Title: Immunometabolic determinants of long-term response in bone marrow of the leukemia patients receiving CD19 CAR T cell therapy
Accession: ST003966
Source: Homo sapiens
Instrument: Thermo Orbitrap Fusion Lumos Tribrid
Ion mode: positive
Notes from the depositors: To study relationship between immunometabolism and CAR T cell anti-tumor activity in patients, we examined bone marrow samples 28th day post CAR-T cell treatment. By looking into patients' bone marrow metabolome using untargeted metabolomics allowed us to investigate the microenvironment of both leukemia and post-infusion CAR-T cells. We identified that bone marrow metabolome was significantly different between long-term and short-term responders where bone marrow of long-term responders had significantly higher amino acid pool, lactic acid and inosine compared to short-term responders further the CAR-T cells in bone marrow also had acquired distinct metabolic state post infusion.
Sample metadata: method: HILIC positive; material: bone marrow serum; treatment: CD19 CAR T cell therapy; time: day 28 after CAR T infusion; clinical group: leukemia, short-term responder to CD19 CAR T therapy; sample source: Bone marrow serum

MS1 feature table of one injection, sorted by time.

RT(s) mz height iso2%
391 170.0599 9.9e5 -
391 149.0597 9.3e5 -
391 249.0610 8.9e5 -
391 132.0525 8.9e5 -
391 131.0491 7.3e5 -
391 92.0575 6.1e5 -
391 276.1805 5.5e5 -
391 122.0811 5.4e5 -
391 143.0729 4.8e5 -
391 117.0573 4.5e5 -
391 335.0457 3.7e5 -
391 168.0863 3.4e5 -
391 142.0651 3.3e5 -
391 210.0502 3.2e5 -
391 275.1103 3.1e5 -
391 115.0542 3.0e5 -
391 206.0946 2.9e5 -
391 253.1282 2.8e5 -
391 282.0271 2.4e5 -
391 254.1610 2.3e5 -
391 371.1189 2.3e5 -
391 270.1547 2.1e5 -
391 175.0866 1.9e5 -
391 264.0543 1.8e5 -
391 191.0896 1.7e5 -
391 229.0039 1.7e5 -
391 186.9931 1.7e5 -
392 218.0924 1.7e6 -
392 132.0807 1.1e6 -
392 409.1869 7.3e5 -
392 370.1153 4.0e5 -
392 130.0859 3.7e5 -
392 308.1474 3.4e5 -
392 219.0764 3.1e5 -
392 157.0760 2.9e5 -
392 300.1344 2.5e5 -
392 337.1427 2.4e5 -
392 160.0757 2.2e5 -
392 265.0575 2.1e5 -
392 269.0997 2.0e5 -
392 102.0464 2.0e5 -
392 307.1443 1.9e5 -
392 535.1944 1.8e5 -
392 127.0978 1.8e5 -
392 204.0196 1.8e5 -
392 283.0304 1.7e5 -
392 130.0650 5.9e5 -
392 200.9966 4.5e5 -
392 211.0535 3.5e5 -
392 408.1797 1.7e5 -
393 221.0921 1.2e6 -
393 167.0983 7.3e5 -
393 163.0536 6.4e5 -
393 145.0760 6.4e5 -
393 223.0551 2.3e5 -
393 87.0996 4.3e5 -
394 199.0012 1.1e6 -
394 131.0896 6.7e5 -
394 139.0501 4.1e5 -
394 255.0910 4.0e5 -
394 139.9879 3.0e5 -
394 230.1864 2.4e5 -
394 537.8788 2.4e5 -
394 202.1186 1.3e6 -
394 94.0650 6.0e5 -
394 243.1338 1.7e5 -
395 295.0580 8.6e5 -
395 89.0345 5.3e5 -
395 239.0915 5.3e5 -
395 166.1567 3.4e5 -
396 136.0757 7.4e5 -
396 140.0680 6.2e5 -
396 248.0427 2.5e5 -
396 120.0443 2.5e5 -
396 299.1391 2.4e5 -
396 174.0549 2.2e5 -
396 400.9911 1.9e5 -
396 202.1550 1.6e6 -
396 231.0741 1.1e6 -
396 94.0651 1.1e6 -
396 80.1310 6.5e5 -
396 253.0559 4.6e5 -
396 301.0656 4.3e5 -
396 247.0481 2.9e5 -
396 267.1204 2.8e5 -
396 102.0549 2.3e5 -
397 203.0526 1.5e6 -
397 145.0988 2.9e5 -
397 219.0267 2.5e5 -
397 585.2698 1.7e5 -
397 118.0820 8.5e5 -
397 261.1809 4.9e5 -
397 258.1086 3.2e5 -
397 126.0661 3.0e5 -
397 182.0578 2.4e5 -
397 230.1390 2.3e5 -
397 189.1450 2.2e5 -
397 180.0492 2.0e5 -
397 284.2422 1.9e5 -
397 155.0815 1.7e5 -
